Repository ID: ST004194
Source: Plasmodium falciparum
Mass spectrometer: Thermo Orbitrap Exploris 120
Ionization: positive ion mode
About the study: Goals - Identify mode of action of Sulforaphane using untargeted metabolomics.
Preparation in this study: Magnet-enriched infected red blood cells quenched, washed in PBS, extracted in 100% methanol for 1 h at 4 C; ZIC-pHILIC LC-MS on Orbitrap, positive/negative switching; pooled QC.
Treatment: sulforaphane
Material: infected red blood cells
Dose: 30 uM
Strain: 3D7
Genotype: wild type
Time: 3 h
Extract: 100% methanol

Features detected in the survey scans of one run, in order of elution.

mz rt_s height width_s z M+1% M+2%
705.306 841 5.5e5 16 - - -
413.790 841 5.0e5 26 - - -
475.873 841 3.8e5 17 - - -
952.856 841 3.5e5 10 - - -
777.972 841 3.5e5 16 - - -
265.886 841 2.8e5 58 - - -
342.265 841 2.6e5 29 - - -
857.470 842 1.2e6 11 - - -
857.169 842 6.5e5 11 2 87 -
128.071 842 6.3e5 35 - - -
769.335 842 4.7e5 17 - - -
627.433 842 3.9e5 51 - - -
598.418 842 3.1e5 14 - - -
114.066 842 2.7e5 46 - - -
856.068 842 3.0e5 6 - - -
713.642 843 1.1e6 14 - - -
340.270 843 7.3e5 18 - - -
705.140 843 5.1e5 11 - - -
705.389 843 4.1e5 10 - - -
708.639 843 3.3e5 15 - - -
781.607 843 3.0e5 9 - - -
778.609 843 2.9e5 16 - - -
243.170 843 2.6e5 40 - - -
659.747 844 9.1e5 5 - - -
340.249 844 6.6e5 50 - - -
952.744 844 5.0e5 18 - - -
340.242 844 3.6e5 21 - - -
526.372 844 3.0e5 27 - - -
704.972 844 2.8e5 17 - - -
355.223 844 2.7e5 41 - - -
299.221 844 2.6e5 12 - - -
713.224 845 6.6e5 9 - - -
778.153 845 5.3e5 10 - - -
778.063 845 4.5e5 12 - - -
144.927 845 3.2e5 13 - - -
469.339 845 2.8e5 56 - - -
75.502 846 2.5e6 14 - - -
471.354 846 1.0e6 107 1 30 -
462.349 846 8.7e5 39 1 17 -
779.883 846 8.5e5 5 - - -
857.570 846 8.4e5 20 - - -
285.743 846 8.0e5 47 - - -
372.249 846 5.6e5 57 - - -
660.057 846 4.8e5 6 - - -
769.152 846 4.6e5 11 - - -
348.257 846 3.6e5 44 - - -
348.773 846 2.8e5 49 - - -
78.956 846 2.6e5 14 - - -
421.174 846 2.6e5 52 - - -
184.073 847 1.5e6 69 - - -
413.289 847 8.8e5 38 1 18 -
340.273 847 8.7e5 44 2 40 -
453.364 847 8.5e5 100 1 26 -
857.771 848 6.7e5 6 - - -
659.517 848 3.9e5 14 - - -
282.840 848 3.0e5 8 - - -
769.060 848 2.6e5 20 - - -
779.154 849 2.4e5 17 - - -
160.901 850 6.0e5 12 - - -
453.327 851 8.0e5 59 - - -
227.170 851 3.5e5 7 - - -
769.243 851 3.2e5 5 - - -
340.750 851 3.2e5 18 - - -
118.086 852 2.5e6 5 - - -
216.868 852 2.8e5 11 - - -
298.814 853 4.8e5 13 - - -
212.852 853 2.5e5 11 - - -
371.265 853 4.0e5 64 - - -
717.806 853 2.9e5 5 - - -
145.134 853 2.6e5 13 - - -
340.749 854 3.6e5 40 - - -
453.316 854 3.0e5 6 - - -
340.281 854 2.4e5 13 - - -
717.889 856 3.2e5 4 - - -
717.722 857 2.8e5 4 - - -
89.071 858 9.5e5 6 - - -
472.823 860 6.3e5 34 2 35 -
132.115 860 2.7e5 14 - - -
340.273 863 5.9e5 18 - - -
472.321 864 1.1e6 38 1 21 -
360.241 864 3.8e5 11 - - -
640.699 864 2.8e5 32 - - -
178.873 865 1.9e6 9 - - -
79.719 865 8.3e5 13 - - -
576.700 865 3.6e5 32 - - -
129.102 865 3.4e5 66 - - -
232.842 866 8.6e5 27 - - -
79.719 867 9.7e5 9 - - -
439.221 867 6.0e5 25 1 25 -
370.754 867 5.9e5 26 - - -
491.801 867 5.7e5 28 - - -
476.744 867 4.9e5 31 - - -
651.373 867 4.0e5 35 1 42 -
79.831 867 3.4e5 30 - - -
854.092 867 3.0e5 8 - - -
411.189 868 1.8e6 40 - - -
314.788 868 1.8e6 33 - - -
326.049 868 1.0e6 26 - - -
316.786 868 6.6e5 32 - - -
88.076 869 1.1e6 77 - - -
376.788 869 4.9e5 33 - - -
267.129 869 3.4e5 26 - - -
778.611 869 2.6e5 36 - - -
638.701 870 4.7e5 34 - - -
234.840 870 3.7e5 19 - - -
878.568 870 2.6e5 30 - - -
414.744 871 5.1e5 34 - - -
676.657 871 4.3e5 32 - - -
514.700 871 2.9e5 28 - - -
372.752 871 2.6e5 33 - - -
637.357 872 3.5e5 41 1 38 -
96.928 873 1.4e6 21 - - -
678.655 873 3.3e5 27 - - -
75.502 874 1.5e6 4 - - -
276.832 874 2.9e5 33 - - -
74.096 875 1.8e6 5 - - -
214.647 875 7.5e5 12 - - -
243.981 875 5.8e5 32 - - -
205.155 875 3.7e5 15 - - -
360.236 875 2.7e5 30 - - -
72.081 875 1.1e6 5 - - -
266.135 875 5.9e5 25 - - -
180.105 875 3.3e5 64 - - -
853.968 876 3.5e5 4 - - -
876.569 876 2.9e5 27 - - -
179.630 877 4.3e5 5 - - -
412.193 877 3.8e5 40 - - -
714.559 877 3.5e5 6 - - -
227.169 877 2.4e5 22 - - -
776.613 879 3.4e5 30 1 52 -
243.158 879 3.1e5 10 - - -
118.086 880 2.8e6 8 - - -
225.132 882 4.0e5 108 - - -
358.247 883 3.7e5 11 - - -
779.427 883 2.5e5 6 - - -
185.128 884 1.8e6 12 2 22 -
180.105 885 3.8e5 8 - - -
89.071 886 1.8e6 16 - - -
72.081 887 1.2e6 19 - - -
72.044 888 6.0e5 14 - - -
340.273 888 4.0e5 26 - - -
149.128 888 3.4e5 116 - - -
227.183 888 2.6e5 28 - - -
229.182 889 2.6e5 19 - - -
74.096 892 2.7e6 18 - - -
104.107 893 1.8e6 5 - - -
118.123 893 1.5e6 11 - - -
133.133 893 6.1e5 166 - - -
298.814 893 3.8e5 16 - - -
118.086 894 2.8e6 12 - - -
89.071 894 2.6e6 7 - - -
146.165 894 4.8e5 60 - - -
340.246 894 4.8e5 30 2 43 -
340.249 894 3.3e5 21 2 62 -
75.502 896 1.6e6 17 - - -
351.250 896 9.6e5 29 1 19 -
724.570 896 1.6e6 38 1 44 10
461.139 896 4.1e5 9 - - -
203.150 897 2.8e6 4 - - -
74.096 897 2.6e6 7 - - -
189.160 897 1.7e6 3 - - -
72.044 897 8.3e5 20 - - -
309.166 897 7.7e5 24 - - -
701.494 898 2.0e6 33 1 46 10
227.168 898 3.0e5 49 - - -
537.137 898 2.6e5 6 - - -
227.169 898 2.5e5 47 - - -
374.237 899 2.3e6 154 - - -
175.144 899 1.5e6 8 1 8 -
180.105 899 5.0e5 37 - - -
351.752 899 4.2e5 27 - - -
209.165 899 3.5e5 51 - - -
259.165 899 2.6e5 56 - - -
89.071 900 2.8e6 14 - - -
298.187 900 1.1e6 11 - - -
229.182 900 2.5e5 35 - - -
167.089 902 2.9e5 24 - - -
252.163 903 2.0e6 9 2 20 -
475.326 904 2.4e6 35 - - -
189.164 904 3.5e5 7 - - -
189.153 904 2.5e5 9 - - -
189.167 904 2.5e5 8 - - -
117.139 905 7.1e5 133 - - -
136.079 905 4.0e5 12 - - -
130.086 906 7.8e5 12 - - -
340.274 906 3.8e5 25 - - -
227.183 906 2.7e5 36 - - -
679.550 906 2.4e5 33 - - -
476.329 907 7.2e5 31 1 15 -
600.405 907 5.5e5 153 - - -
433.310 907 4.8e5 51 - - -
190.157 907 3.9e5 10 - - -
97.991 907 2.7e5 29 - - -
114.066 907 2.6e5 36 - - -
556.443 908 6.7e5 9 1 35 -
104.111 908 4.4e5 6 - - -
88.112 908 2.4e5 24 - - -
104.110 909 5.5e5 10 - - -
105.104 909 4.3e5 14 - - -
257.153 909 2.5e5 13 - - -
499.405 911 1.1e6 47 - - -
72.081 911 1.0e6 4 - - -
167.089 911 2.7e5 24 - - -
337.899 913 1.3e6 8 - - -
123.040 914 3.4e5 107 - - -
342.854 915 2.9e5 8 - - -
89.071 917 2.8e6 17 - - -
72.081 917 1.2e6 7 - - -
300.265 917 3.6e5 53 - - -
272.233 918 8.5e5 54 - - -
395.215 919 2.9e5 30 - - -
234.077 920 1.0e6 12 1 9 -
344.185 920 3.8e5 6 - - -
310.075 920 3.8e5 14 - - -
116.071 921 2.2e6 8 1 4 -
115.087 921 9.5e5 8 - - -
70.065 921 2.5e5 8 - - -
118.086 923 2.6e6 15 - - -
72.044 923 6.4e5 13 - - -
123.055 924 1.2e6 26 - - -
72.081 924 9.8e5 16 - - -
194.084 924 2.9e5 51 - - -
514.859 926 7.5e5 6 - - -
274.959 927 3.0e5 10 - - -
519.814 927 3.0e5 8 - - -
262.888 928 9.3e5 11 - - -
284.870 929 2.7e5 12 - - -
88.076 930 8.4e5 21 - - -
180.105 930 3.0e5 16 - - -
161.128 931 2.7e5 11 - - -
72.044 934 5.0e5 14 - - -
266.115 937 7.0e5 43 1 7 -
72.081 938 7.3e5 7 1 6 -
166.089 939 2.2e6 8 - - -
267.108 939 3.0e5 38 - - -
74.096 942 2.8e6 7 - - -
315.188 946 2.7e5 10 - - -
84.081 947 1.4e6 14 1 6 -
434.199 947 9.5e5 11 1 14 8
189.135 947 4.6e5 13 - - -
169.095 947 3.0e5 10 - - -
166.089 951 1.8e6 6 - - -
72.081 951 6.9e5 7 1 8 -
166.089 955 1.9e6 6 - - -
250.051 955 6.9e5 47 - - -
212.090 955 2.7e5 7 - - -
104.071 959 9.5e5 5 - - -
72.081 960 8.3e5 7 - - -
72.044 960 4.8e5 15 - - -
166.089 961 1.9e6 4 - - -
118.086 961 1.9e6 17 - - -
88.076 962 8.4e5 18 - - -
102.055 962 5.9e5 50 - - -
90.055 962 4.0e5 197 - - -
166.089 967 1.9e6 6 - - -
72.081 969 8.6e5 10 - - -
118.086 970 2.0e6 9 - - -
102.055 970 6.6e5 12 - - -
72.044 970 4.2e5 13 - - -
212.088 970 2.9e5 44 - - -
88.076 973 9.1e5 4 - - -
166.089 974 2.2e6 13 - - -
104.071 974 1.0e6 15 - - -
72.081 974 8.8e5 5 - - -
115.123 979 2.6e5 83 - - -
104.071 980 1.0e6 7 - - -
88.076 980 9.7e5 8 - - -
175.119 980 7.9e5 4 - - -
118.086 981 2.5e6 9 - - -
123.055 981 1.3e6 22 - - -
76.076 982 5.1e5 38 - - -
194.084 982 2.7e5 21 - - -
212.088 984 4.8e5 35 - - -
118.086 986 2.4e6 6 - - -
88.076 987 1.1e6 8 - - -
76.076 987 5.6e5 36 - - -
72.081 988 9.7e5 16 - - -
104.071 990 1.1e6 14 - - -
432.307 992 1.9e6 108 - - -
599.402 992 1.6e6 156 - - -
418.291 992 1.5e6 83 - - -
88.076 993 1.1e6 6 1 5 -
175.113 994 4.2e5 17 - - -
102.055 995 8.8e5 25 - - -
212.089 995 7.7e5 15 - - -
72.081 996 9.8e5 15 - - -
238.115 997 2.5e5 17 - - -
118.086 998 2.6e6 13 - - -
462.205 998 7.3e5 19 1 17 11
375.240 998 2.8e5 79 - - -
349.231 999 9.5e5 12 1 14 -
166.089 1001 1.8e6 5 - - -
116.071 1001 1.0e6 24 - - -
70.065 1001 2.7e5 17 - - -
118.086 1002 2.7e6 6 - - -
387.211 1002 1.7e6 18 1 13 -
388.203 1002 5.1e5 18 - - -
175.125 1002 3.5e5 17 - - -
460.338 1002 3.1e5 102 - - -
176.116 1003 1.5e6 19 1 8 -
158.092 1003 6.9e5 18 - - -
197.101 1003 3.5e5 17 - - -
157.108 1003 3.1e5 18 - - -
175.114 1004 8.6e5 14 - - -
130.097 1004 5.8e5 17 - - -
175.111 1004 3.9e5 6 - - -
597.295 1005 2.9e5 21 - - -
166.089 1006 1.8e6 6 - - -
123.055 1006 1.4e6 31 - - -
118.086 1008 2.7e6 7 - - -
128.082 1008 1.4e6 4 - - -
104.071 1008 1.2e6 15 - - -
70.065 1008 5.0e5 7 - - -
112.087 1008 4.9e5 24 - - -
114.055 1008 3.6e5 4 - - -
175.115 1009 3.6e5 7 - - -
419.295 1009 3.3e5 70 - - -
239.139 1011 6.5e5 115 - - -
102.055 1012 1.2e6 15 1 5 -
127.098 1012 8.5e5 4 - - -
171.113 1013 2.1e6 52 - - -
118.086 1016 2.7e6 8 - - -
171.113 1016 2.2e6 5 - - -
166.089 1016 1.6e6 6 - - -
301.179 1016 3.0e5 55 - - -
111.055 1016 2.7e5 99 - - -
104.071 1016 1.3e6 6 - - -
241.155 1016 4.7e5 105 - - -
146.081 1016 2.5e5 162 - - -
212.105 1017 2.9e5 8 - - -
113.107 1018 6.0e5 32 - - -
166.089 1019 1.7e6 6 - - -
123.055 1021 1.5e6 60 - - -
212.089 1023 7.9e5 4 - - -
212.100 1027 9.6e5 7 - - -
118.086 1028 2.6e6 9 - - -
104.071 1028 1.3e6 9 - - -
290.089 1028 7.1e5 93 - - -
76.076 1028 5.3e5 20 - - -
212.104 1028 4.9e5 34 - - -
194.084 1028 4.7e5 55 1 10 -
212.084 1028 2.7e5 10 - - -
171.113 1028 2.4e6 9 - - -
128.071 1028 7.4e5 114 - - -
122.081 1028 7.3e5 54 - - -
255.097 1028 4.1e5 36 - - -
166.089 1031 1.7e6 19 - - -
257.153 1031 1.3e6 67 - - -
72.081 1032 1.0e6 41 - - -
212.088 1032 9.6e5 11 - - -
284.197 1032 4.7e5 65 - - -
97.076 1032 2.7e5 110 - - -
238.099 1033 5.1e5 203 - - -
102.055 1034 1.4e6 18 - - -
299.712 1035 2.4e5 61 - - -
212.089 1036 1.2e6 16 - - -
86.060 1036 2.8e5 111 - - -
212.089 1042 8.3e5 20 - - -
289.093 1042 4.2e5 101 - - -
118.086 1043 2.2e6 7 - - -
171.113 1043 2.2e6 8 - - -
186.124 1043 4.7e5 105 - - -
72.044 1045 4.6e5 93 - - -
102.055 1046 1.5e6 15 - - -
100.039 1046 2.4e5 91 - - -
166.089 1047 1.6e6 23 - - -
413.289 1047 9.6e5 102 - - -
104.071 1048 1.3e6 30 - - -
213.095 1048 7.1e5 76 - - -
76.076 1048 5.8e5 27 - - -
215.094 1048 3.7e5 65 - - -
212.102 1049 9.0e5 51 - - -
113.107 1049 6.0e5 41 - - -
74.060 1049 5.7e5 70 - - -
214.099 1050 7.9e5 77 - - -
413.790 1050 4.9e5 66 - - -
271.144 1053 2.7e5 52 - - -
194.085 1055 5.6e5 30 - - -
88.076 1056 1.0e6 35 - - -
234.077 1058 1.2e6 56 - - -
87.092 1058 4.2e5 102 - - -
212.090 1059 7.8e5 12 - - -
213.092 1059 2.7e5 71 - - -
250.051 1060 6.6e5 49 1 12 -
211.108 1061 3.4e5 68 - - -
102.055 1062 1.5e6 15 - - -
307.212 1062 6.5e5 28 - - -
166.050 1062 5.2e5 57 - - -
415.246 1062 4.4e5 15 - - -
420.296 1062 2.7e5 15 2 47 -
356.243 1062 2.5e5 15 - - -
171.113 1063 2.3e6 20 - - -
226.180 1063 2.1e6 16 - - -
340.249 1063 1.4e6 6 1 18 -
277.180 1063 8.3e5 7 - - -
459.272 1063 5.3e5 16 - - -
311.185 1063 4.9e5 10 - - -
268.154 1063 3.9e5 14 - - -
239.128 1063 3.4e5 10 - - -
348.217 1063 3.2e5 9 - - -
